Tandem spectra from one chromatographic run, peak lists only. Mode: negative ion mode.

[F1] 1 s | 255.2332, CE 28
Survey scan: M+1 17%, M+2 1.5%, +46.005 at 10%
strong (>30%): 255.2333
weak (<5%): 255.1226 255.1533 255.1899 255.2086 255.2953

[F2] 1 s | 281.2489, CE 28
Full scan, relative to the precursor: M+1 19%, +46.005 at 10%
strong (>30%): 281.2492
weak (<5%): 281.3209

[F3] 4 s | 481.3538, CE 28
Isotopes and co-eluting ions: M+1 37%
strong (>30%): 67.9375 101.0253 108.9079 215.7626 234.7726 300.9677 332.1647 435.6539

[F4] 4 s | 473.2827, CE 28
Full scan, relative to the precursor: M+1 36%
strong (>30%): 473.2832
weak (<5%): 214.9406 214.9607 300.9471 377.8882 381.3091 450.2223

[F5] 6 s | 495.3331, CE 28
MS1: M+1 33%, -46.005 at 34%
strong (>30%): 59.0139 135.1161 141.9083 164.9653 179.0737 217.1772

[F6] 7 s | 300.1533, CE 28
strong (>30%): 255.2332
medium (5-30%): 59.0142 265.1813 283.1920
weak (<5%): 57.0350 69.0339 71.0133 83.0501 87.0090 97.0662 99.0456 221.1916 255.2082 257.2270

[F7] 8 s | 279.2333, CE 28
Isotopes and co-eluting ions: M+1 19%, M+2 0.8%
strong (>30%): 279.2333
weak (<5%): 279.1252 279.1628 279.3050

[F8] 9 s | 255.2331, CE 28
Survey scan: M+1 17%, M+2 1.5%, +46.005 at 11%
strong (>30%): 255.2332
weak (<5%): 255.1244 255.1660 255.1908 255.1996

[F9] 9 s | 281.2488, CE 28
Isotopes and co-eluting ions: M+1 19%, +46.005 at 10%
strong (>30%): 281.2491
weak (<5%): 281.1374 281.1744 281.3430

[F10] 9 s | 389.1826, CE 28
strong (>30%): 54.8954 61.9524 61.9881 78.9909 186.9790

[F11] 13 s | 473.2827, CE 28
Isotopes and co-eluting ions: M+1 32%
strong (>30%): 473.2834
weak (<5%): 81.9470 83.9644 156.9541 199.8595 215.1400 217.1789 300.9731 359.4023

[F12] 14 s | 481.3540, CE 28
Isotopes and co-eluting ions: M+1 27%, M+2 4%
strong (>30%): 71.4307 201.5522 216.4008

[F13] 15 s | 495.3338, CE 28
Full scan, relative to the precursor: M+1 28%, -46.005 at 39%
strong (>30%): 61.9885 112.0116 248.7401 300.9772

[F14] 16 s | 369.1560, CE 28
strong (>30%): 73.0290 76.0759 110.1334

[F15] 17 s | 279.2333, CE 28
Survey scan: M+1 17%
strong (>30%): 279.2334
weak (<5%): 59.0141

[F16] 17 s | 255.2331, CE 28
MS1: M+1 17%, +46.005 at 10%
strong (>30%): 255.2333
weak (<5%): 255.2071 255.2659 255.2981 255.3115

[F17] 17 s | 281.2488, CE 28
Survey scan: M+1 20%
strong (>30%): 281.2490
weak (<5%): 70.3106

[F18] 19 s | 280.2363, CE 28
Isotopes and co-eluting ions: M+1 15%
strong (>30%): 280.2369
weak (<5%): 59.0140 61.9882 70.0579 70.0618 71.0131 83.0499 87.0088 181.1236 195.1394 209.1542 227.9825 237.1878 263.1277

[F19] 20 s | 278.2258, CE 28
strong (>30%): 278.2218
medium (5-30%): 59.0140 61.9882 71.0129 97.0301 123.0455 125.0252 139.0395 217.1816 221.1548

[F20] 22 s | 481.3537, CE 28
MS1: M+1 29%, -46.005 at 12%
strong (>30%): 149.9973 300.9465 300.9775 340.6773 443.6800 457.4197 471.4882

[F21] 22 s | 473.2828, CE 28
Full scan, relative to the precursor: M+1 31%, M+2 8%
strong (>30%): 473.2833
weak (<5%): 60.0497 144.1158 466.9187

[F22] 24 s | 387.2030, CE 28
strong (>30%): 50.5094 53.1233 58.8074 80.2553 88.8253 139.1802 182.6127 197.7505 235.5113 271.4550 300.9704 315.0521

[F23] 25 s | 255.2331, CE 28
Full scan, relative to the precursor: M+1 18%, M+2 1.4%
strong (>30%): 255.2332
weak (<5%): 255.1260 255.1531 255.2001 255.2087 255.2970

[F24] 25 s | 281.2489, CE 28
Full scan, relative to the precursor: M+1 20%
strong (>30%): 281.2490
weak (<5%): 70.3107

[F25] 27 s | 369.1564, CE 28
strong (>30%): 73.0288 77.9488 94.1290 100.9697 179.9677 217.1908 217.2115 272.0421

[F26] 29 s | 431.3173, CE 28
strong (>30%): 216.2603 431.3208
medium (5-30%): 59.0142 70.8774 89.0765 94.1285 105.9475 413.3041

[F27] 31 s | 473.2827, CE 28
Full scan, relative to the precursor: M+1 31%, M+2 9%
strong (>30%): 473.2833
weak (<5%): 92.8677 178.0931 213.2463 213.2716 262.0472 300.9682

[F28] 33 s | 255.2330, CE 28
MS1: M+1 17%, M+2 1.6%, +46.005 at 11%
strong (>30%): 255.2333
weak (<5%): 255.1303 255.1681 255.2085 255.3131

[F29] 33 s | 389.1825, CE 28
strong (>30%): 61.9881
medium (5-30%): 108.9173 293.6910 320.0076

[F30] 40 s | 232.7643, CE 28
strong (>30%): 132.8682 134.8657 232.7641
weak (<5%): 70.9230 83.9516 97.0660 102.0763 144.9598 176.9427 190.9882

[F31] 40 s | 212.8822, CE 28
strong (>30%): 118.8955 168.9897
medium (5-30%): 68.9949 112.9861 168.8928 169.1233 212.8818
weak (<5%): 59.0140 125.0973 139.1133 141.8952 151.1131 166.9944 169.0877

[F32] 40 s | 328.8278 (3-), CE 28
strong (>30%): 138.9072 182.8967
medium (5-30%): 87.0088 94.9174 136.9099 143.0712 180.9000 215.3099 283.2643
weak (<5%): 112.9855 215.3324 227.3575 282.2537 300.9666

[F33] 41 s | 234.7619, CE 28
strong (>30%): 134.8658 136.8632 234.7617
medium (5-30%): 132.8683
weak (<5%): 56.9890 62.9899 191.1813 216.1190

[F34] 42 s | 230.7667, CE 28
strong (>30%): 132.8682
medium (5-30%): 59.0142 184.9507 230.7670
weak (<5%): 54.9079 57.0347 73.0287 81.0691 87.0089 99.0454 143.0731 181.8984 214.9725 214.9946

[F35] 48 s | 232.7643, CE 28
strong (>30%): 132.8683 134.8658 232.7641
weak (<5%): 97.0663 100.9340 112.9855 130.9376 144.9595 157.9317 159.0665 175.9424 186.9333 187.9392 188.9426

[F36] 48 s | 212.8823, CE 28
strong (>30%): 118.8954 168.9897
medium (5-30%): 112.9860 212.8818
weak (<5%): 68.9949 125.0977 139.1138 141.8953 151.1131 166.9950 168.8929 169.0874 169.1235 184.9038

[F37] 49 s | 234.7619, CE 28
strong (>30%): 134.8658 136.8631 234.7615
medium (5-30%): 132.8685
weak (<5%): 140.8406 218.0105

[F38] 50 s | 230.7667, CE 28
strong (>30%): 132.8683
medium (5-30%): 59.0142 184.9507 230.7665
weak (<5%): 56.9427 87.0090 97.0298 125.8736 181.8974 182.8967 187.9422 217.2079

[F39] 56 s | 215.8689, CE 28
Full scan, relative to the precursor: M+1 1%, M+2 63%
strong (>30%): 125.8736
medium (5-30%): 157.8633
weak (<5%): 59.0141 61.9872 87.0090 122.8936 125.0976 126.8812 153.1289 170.8712 171.1026 188.8946 197.1183 199.9133

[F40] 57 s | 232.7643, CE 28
strong (>30%): 132.8682 134.8658 232.7642
medium (5-30%): 175.9420 187.9404 188.9427
weak (<5%): 99.9260 100.9341 112.9861 116.9292 129.9366 157.9320 159.0669 176.9446

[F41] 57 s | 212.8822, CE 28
strong (>30%): 168.9897
medium (5-30%): 112.9860 118.8954 212.8821
weak (<5%): 59.0141 68.9948 123.8784 125.0974 141.8948 151.1127 168.8924 169.0870 169.1239

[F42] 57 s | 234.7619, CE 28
strong (>30%): 134.8656 136.8629 234.7616
medium (5-30%): 132.8681 216.2182
weak (<5%): 61.9841 61.9880 65.8832 69.0332

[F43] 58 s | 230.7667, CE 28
strong (>30%): 132.8681
medium (5-30%): 59.0141 184.9507 230.7669
weak (<5%): 73.0289 87.0089 97.0299 99.0458 125.8737 143.0717 181.8983 182.8967 186.9334 187.9415

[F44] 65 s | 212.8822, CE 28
strong (>30%): 168.9897
medium (5-30%): 112.9860 118.8954 212.8820
weak (<5%): 68.9949 87.0091 125.0974 139.1135 151.1132 166.9943 168.8919 169.0875 169.1237 195.1025

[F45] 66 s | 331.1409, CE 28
strong (>30%): 57.0345 59.0141 68.0084 68.9949 87.0086 112.9860 143.0713 215.8446 215.8646 300.9619 331.1398
medium (5-30%): 65.9155

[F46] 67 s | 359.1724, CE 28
strong (>30%): 59.0141 61.9883 87.0089 112.9861 300.9774 313.1653 359.1716
medium (5-30%): 99.0457 143.0367

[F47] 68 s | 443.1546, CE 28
strong (>30%): 112.9861
medium (5-30%): 68.9950 74.0858 207.1445 217.2298 254.1848 300.9690

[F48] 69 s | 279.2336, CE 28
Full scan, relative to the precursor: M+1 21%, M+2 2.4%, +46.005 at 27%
strong (>30%): 279.2334
weak (<5%): 195.7909

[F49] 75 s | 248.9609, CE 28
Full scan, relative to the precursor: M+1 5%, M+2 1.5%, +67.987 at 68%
strong (>30%): 112.9860
weak (<5%): 154.9741

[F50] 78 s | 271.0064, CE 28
strong (>30%): 135.0316
medium (5-30%): 203.0190
weak (<5%): 59.0142 87.0090 102.9567 112.9860 136.0348 203.0824 209.1917 213.1494 217.2309 225.0012 225.0639 253.1800

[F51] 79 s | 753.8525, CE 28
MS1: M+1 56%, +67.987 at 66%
strong (>30%): 102.9571 112.9860 248.9606
medium (5-30%): 92.9283 94.9254 104.9544 180.9733 238.9315 300.9573 306.9207 316.9483 374.9070 384.9363
weak (<5%): 170.9441

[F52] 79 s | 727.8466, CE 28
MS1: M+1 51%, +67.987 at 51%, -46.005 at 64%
strong (>30%): 102.9572 112.9860
medium (5-30%): 92.9283 104.9544 180.9737 238.9314 248.9609 300.9580 306.9190 316.9489 384.9380
weak (<5%): 114.9905 170.9445 374.9068

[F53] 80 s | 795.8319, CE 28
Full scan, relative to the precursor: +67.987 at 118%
strong (>30%): 102.9571 112.9860
medium (5-30%): 92.9283 104.9539 170.9446 180.9727 238.9310 248.9602 306.9185 316.9481 374.9085 384.9358
weak (<5%): 94.9252 114.9898

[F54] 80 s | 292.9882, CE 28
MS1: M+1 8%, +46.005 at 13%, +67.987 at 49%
strong (>30%): 157.0131 225.0009
medium (5-30%): 89.0245 112.9859
weak (<5%): 96.9225 96.9600 104.9539 157.0370 157.0510 225.0386 225.0692 226.0025 292.9885

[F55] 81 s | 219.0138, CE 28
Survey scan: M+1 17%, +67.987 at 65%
strong (>30%): 151.0264
medium (5-30%): 92.9283
weak (<5%): 59.0141 108.0205 135.0322 152.0295

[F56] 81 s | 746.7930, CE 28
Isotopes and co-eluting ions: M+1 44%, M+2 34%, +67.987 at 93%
strong (>30%): 102.9572 112.9860 238.9318
medium (5-30%): 92.9280 104.9537 170.9441 217.2310 225.0007 248.9600 292.9879 306.9199 316.9483 374.9055 442.8929

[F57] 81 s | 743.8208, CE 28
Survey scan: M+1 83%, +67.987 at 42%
strong (>30%): 102.9571 112.9861
medium (5-30%): 92.9283 94.9253 104.9539 170.9449 180.9736 228.9031 238.9314 248.9594 292.9884 300.9640 316.9466 384.9357

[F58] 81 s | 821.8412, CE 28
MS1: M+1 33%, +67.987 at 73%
strong (>30%): 102.9573 112.9860 248.9606
medium (5-30%): 92.9280 94.9253 104.9545 180.9727 238.9314 240.9300 278.8316 300.9648 306.9204 316.9490 384.9360

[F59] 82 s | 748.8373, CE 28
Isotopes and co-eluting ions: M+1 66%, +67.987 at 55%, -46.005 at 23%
strong (>30%): 102.9572 104.9542 112.9861
medium (5-30%): 92.9282 180.9731 217.2203 238.9319 240.9296 248.9594 300.9669 306.9189 308.9162 316.9482 376.9028

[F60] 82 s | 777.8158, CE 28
strong (>30%): 92.9282 102.9571 112.9860
medium (5-30%): 62.9061 72.9668 104.9542 180.9731 228.9027 238.9320 248.9593 256.2294 296.8919 300.9468

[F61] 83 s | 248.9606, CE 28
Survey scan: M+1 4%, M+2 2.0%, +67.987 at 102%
strong (>30%): 112.9860
weak (<5%): 180.9732 214.1091

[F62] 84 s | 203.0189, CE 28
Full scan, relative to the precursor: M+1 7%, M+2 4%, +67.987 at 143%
strong (>30%): 135.0316
weak (<5%): 73.0289 87.0089 92.0257 135.0565 136.0355

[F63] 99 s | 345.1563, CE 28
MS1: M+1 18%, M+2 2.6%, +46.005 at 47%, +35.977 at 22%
strong (>30%): 57.0348 59.0141 73.0288 87.0089 97.0664 99.0455 113.0611 299.1497 345.1531
medium (5-30%): 61.9881 71.0129 87.0451 151.0258 213.1600

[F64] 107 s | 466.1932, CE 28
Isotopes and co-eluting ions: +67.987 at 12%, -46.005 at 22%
strong (>30%): 61.9882
medium (5-30%): 112.9863
weak (<5%): 57.0348 59.0140 68.9948 87.0087 97.0661 99.0452 113.0607 120.9052 127.0760 213.1424 300.9445 300.9817

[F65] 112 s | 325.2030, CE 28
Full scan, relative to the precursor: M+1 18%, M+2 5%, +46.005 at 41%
strong (>30%): 281.2127 325.2046
medium (5-30%): 57.0349 59.0141 73.0287 83.0498 87.0087 125.0973 209.1181 263.2005 281.1760 289.1804 300.9721 307.1931

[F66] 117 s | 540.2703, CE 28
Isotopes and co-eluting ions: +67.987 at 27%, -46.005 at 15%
strong (>30%): 61.9882
medium (5-30%): 57.0347 68.9950 112.9858 216.2276 540.2729
weak (<5%): 59.0140 78.9587 87.0088 97.0661 113.0611 134.8714 281.2295 343.2296

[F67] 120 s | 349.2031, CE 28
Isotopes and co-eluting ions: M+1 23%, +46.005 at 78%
strong (>30%): 61.9883 187.1128 331.1925 349.2065
medium (5-30%): 57.0349 109.0664 113.0614 123.0822 129.0567 135.0825 224.8092 269.1916 300.9555 319.1920

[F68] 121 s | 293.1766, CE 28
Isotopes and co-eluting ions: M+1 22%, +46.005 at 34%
strong (>30%): 220.1472 221.1549 236.1057 293.1768
medium (5-30%): 71.0131 249.1861
weak (<5%): 59.0263 99.0820 125.0614 192.1161 218.0954 222.1589 237.1090 249.1517

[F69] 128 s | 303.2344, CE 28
strong (>30%): 303.2334
medium (5-30%): 57.0347 59.0139 71.0127 71.9160 87.0087 99.0453 137.0605 158.9780 160.9744 214.2623 257.1039 257.1405 300.9668

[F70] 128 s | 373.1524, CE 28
strong (>30%): 59.0142 61.9883 62.0771 73.0286 73.9335 87.0086 97.0665 99.0453 112.9859 113.0613 156.9434 216.2077 220.9745 243.2021

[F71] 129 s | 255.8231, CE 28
strong (>30%): 219.8458
weak (<5%): 54.9615 217.8503 255.8231

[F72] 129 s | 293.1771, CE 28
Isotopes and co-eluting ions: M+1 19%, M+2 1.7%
strong (>30%): 220.1474 221.1550 236.1057 293.1774
medium (5-30%): 71.0133 249.1862
weak (<5%): 96.9603 116.9291 192.1163 193.1597 215.1719 221.1300 236.1334 237.1097

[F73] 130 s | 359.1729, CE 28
strong (>30%): 57.0348 59.0140 61.9884 73.0289 81.9682 83.9576 87.0088 99.0452 112.9856 300.9545 313.1679 359.1767

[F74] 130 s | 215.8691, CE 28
strong (>30%): 125.8736
medium (5-30%): 157.8633 171.1025 177.9037
weak (<5%): 57.0349 59.0140 71.0129 125.0972 126.8814 153.0920 153.1284 170.8706 179.9017 197.1181

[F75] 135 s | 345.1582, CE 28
strong (>30%): 87.0086 345.1544
medium (5-30%): 57.0347 59.0139 71.0129 99.0449 112.9857 113.0612 151.9505 299.1483

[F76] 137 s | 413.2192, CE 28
strong (>30%): 59.0141 61.9882 87.0088 99.9260 100.9337 112.9860 113.0606 116.9290 120.9102 215.8550 300.9640

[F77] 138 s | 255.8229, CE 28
strong (>30%): 219.8458
medium (5-30%): 183.1392 255.8226
weak (<5%): 87.0090 97.0661 211.1339 217.8501 219.9510 220.8467

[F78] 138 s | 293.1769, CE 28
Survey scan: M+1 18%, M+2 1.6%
strong (>30%): 220.1470 221.1549 236.1057 293.1770
medium (5-30%): 71.0131 192.1164 193.1598 249.1871
weak (<5%): 116.9292 136.0898 221.1809 222.1593 237.1103

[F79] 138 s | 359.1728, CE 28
strong (>30%): 57.0349 59.0140 61.9881 68.9952 87.0087 97.0662 99.0465 112.9860 300.9561 313.1662 341.2156
medium (5-30%): 55.0439 116.0346 204.0180

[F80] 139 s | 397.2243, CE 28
strong (>30%): 57.0348 59.0140 61.9881 76.0979 80.0417 84.0107 87.0090 99.9260 112.9856 116.9290 254.7608 300.9486 300.9820 397.2187

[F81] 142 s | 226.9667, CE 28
strong (>30%): 130.9840 158.9789
medium (5-30%): 68.9949 83.0500 87.0089 96.9934 112.9858 114.9891 183.1033 183.1389 209.1180 215.0298
weak (<5%): 125.0612 165.1287

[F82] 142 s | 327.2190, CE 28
strong (>30%): 59.0142 283.2432 327.2220
medium (5-30%): 57.0348 86.9028 99.9260 116.9294 213.1510 281.2487 283.1303 291.1962 300.9753 309.2080 309.2451

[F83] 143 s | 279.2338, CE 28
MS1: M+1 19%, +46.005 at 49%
strong (>30%): 279.2334
medium (5-30%): 213.9058

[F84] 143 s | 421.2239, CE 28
strong (>30%): 61.9883 112.9859 130.9838 158.9793 218.0143 272.9594
medium (5-30%): 57.0347 68.9949 203.0547 291.0930 300.9562 378.3372

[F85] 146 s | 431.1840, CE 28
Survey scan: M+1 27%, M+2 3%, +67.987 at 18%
strong (>30%): 57.0348 61.9883 87.0088 100.9336 112.9860 143.0725 217.2752 355.1676 385.1796 431.1868
medium (5-30%): 60.9009 68.9949 113.0614 157.0789

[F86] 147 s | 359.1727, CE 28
strong (>30%): 57.0347 59.0142 68.9952 87.0091 97.0661 112.9860 113.0604 186.1089 187.1493 217.2657 221.0571 302.9077 313.1672 341.2131

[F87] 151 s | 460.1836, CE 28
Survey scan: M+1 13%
strong (>30%): 61.9882
medium (5-30%): 99.9259 100.9336 112.9862 216.2327
weak (<5%): 59.0142 79.9300 103.9555 125.8733 189.9241

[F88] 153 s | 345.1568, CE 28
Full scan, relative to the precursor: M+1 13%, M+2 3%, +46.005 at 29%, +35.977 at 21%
strong (>30%): 57.0348 59.0141 87.0087 112.9859 345.1579
medium (5-30%): 61.0069 72.0150 99.0454 204.2435 217.2606 299.1519

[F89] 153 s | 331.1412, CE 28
strong (>30%): 57.0348 59.0140 59.9787 68.0089 87.0088 88.9781 99.0455 112.9858 160.9720 213.8851
medium (5-30%): 267.1265

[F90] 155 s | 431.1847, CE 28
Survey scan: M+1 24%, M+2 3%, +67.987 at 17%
strong (>30%): 57.0348 61.9882 87.0089 112.9859 145.9386 300.9690 385.1801 431.1835
medium (5-30%): 68.9948 91.9774 113.0608 158.9779 306.8971 400.4876

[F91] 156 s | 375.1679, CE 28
strong (>30%): 57.0349 59.0139 61.9882 65.9373 87.0089 97.0661 99.0454 108.9335 140.8599 141.0556 158.9786 191.9158 215.8556 329.1611

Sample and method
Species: Mus musculus
Mass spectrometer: Thermo Q Exactive HF hybrid Orbitrap
Material: liver
Medium: standard chow diet
Data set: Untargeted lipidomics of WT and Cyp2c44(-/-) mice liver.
